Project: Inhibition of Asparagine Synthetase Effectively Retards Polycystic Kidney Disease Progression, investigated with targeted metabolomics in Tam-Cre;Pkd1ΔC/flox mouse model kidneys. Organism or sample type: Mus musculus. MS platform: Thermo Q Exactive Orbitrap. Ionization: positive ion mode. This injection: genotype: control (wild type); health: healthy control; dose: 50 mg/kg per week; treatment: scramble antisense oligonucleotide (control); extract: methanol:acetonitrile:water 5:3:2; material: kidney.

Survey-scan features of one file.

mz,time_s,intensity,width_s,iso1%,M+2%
124.923,38,1.3e6,2,-,-
265.112,38,1.2e6,2,15,-
698.772,38,1.1e6,1,17,28
886.760,38,1.1e6,1,29,21
766.760,38,1.0e6,1,25,27
834.747,38,9.1e5,1,30,26
902.734,38,7.4e5,1,-,-
784.779,38,6.7e5,1,49,-
674.811,38,6.6e5,1,-,-
84.911,38,6.6e5,2,-,-
954.748,38,5.9e5,1,-,-
716.792,38,5.5e5,1,55,-
810.786,38,5.5e5,1,53,-
758.772,38,5.2e5,1,54,-
724.779,38,5.2e5,1,59,-
792.766,38,5.0e5,1,46,-
844.779,38,4.8e5,1,52,-
192.910,38,4.2e5,1,-,-
690.785,38,3.9e5,1,-,-
826.760,38,3.7e5,1,68,-
860.753,38,3.6e5,1,65,-
970.722,38,3.6e5,1,-,-
918.708,38,3.5e5,1,-,-
648.804,38,3.5e5,1,-,-
309.125,38,3.2e5,2,-,-
894.747,38,3.1e5,1,-,-
868.740,38,3.0e5,1,-,-
691.784,38,2.9e5,1,-,-
656.791,38,2.8e5,1,43,-
176.936,38,2.7e5,2,-,-
357.250,38,2.6e5,1,-,-
86.909,38,2.5e5,2,-,-
732.766,38,2.5e5,1,65,-
496.807,38,2.3e5,1,-,-
904.734,38,2.2e5,1,-,-
801.753,38,2.1e5,1,-,-
962.735,38,2.0e5,1,-,-
879.773,38,1.8e5,1,-,-
769.307,38,1.7e5,1,120,-
74.092,38,1.4e5,1,-,-
887.261,38,1.4e5,1,-,-
336.842,38,1.4e5,2,-,-
66.538,38,1.3e5,1,-,-
150.977,38,1.0e5,1,-,-
540.805,38,1.0e5,2,-,-
270.978,38,9.3e4,2,-,-
281.107,38,8.9e4,1,-,-
181.084,38,8.8e4,2,-,-
139.048,38,8.4e4,2,-,-
286.952,38,8.1e4,2,-,-
342.861,38,1.6e6,2,-,-
494.810,38,9.8e5,1,-,-
630.785,38,9.4e5,1,-,-
562.797,38,8.3e5,1,-,-
426.822,38,5.7e5,1,-,-
206.886,38,5.4e5,2,-,-
290.847,38,4.7e5,1,-,-
850.721,38,4.0e5,1,-,-
782.733,38,3.9e5,1,-,-
714.746,38,3.9e5,1,-,-
344.859,38,3.7e5,1,-,-
358.835,38,3.4e5,1,-,-
646.758,38,3.0e5,1,-,-
632.782,38,2.3e5,1,-,-
578.771,38,2.1e5,1,-,-
564.795,38,1.9e5,1,-,-
428.820,38,1.7e5,1,-,-
179.128,38,1.7e5,2,-,-
784.732,38,1.7e5,1,-,-
208.884,38,1.5e5,1,-,-
852.720,38,1.4e5,1,-,-
774.747,38,1.4e5,1,-,-
106.086,38,3.9e5,1,-,-
122.081,38,1.8e5,1,-,-
254.019,39,1.6e6,1,-,-
164.008,39,1.5e6,1,-,-
179.982,39,5.0e5,1,-,-
511.096,39,3.4e5,1,-,-
105.104,39,2.6e5,1,-,-
345.078,39,2.3e5,1,-,-
185.128,39,2.1e5,2,-,-
133.060,39,1.9e5,1,-,-
443.063,39,1.7e6,1,-,-
221.019,39,1.3e6,1,-,-
552.103,39,1.1e6,1,-,-
185.032,39,9.9e5,2,-,-
495.148,39,8.1e5,1,-,-
262.140,39,6.8e5,1,-,-
421.111,39,6.0e5,1,-,-
219.134,39,4.2e5,1,-,-
273.120,39,4.0e5,1,-,-
289.023,39,4.0e5,1,-,-
131.501,39,3.8e5,1,-,-
210.134,39,3.6e5,1,-,-
435.989,39,3.2e5,2,-,-
285.121,39,3.0e5,1,-,-
389.132,39,2.4e5,2,-,-
120.102,39,2.1e5,2,-,-
152.032,39,2.0e5,2,-,-
142.026,39,1.9e6,2,-,-
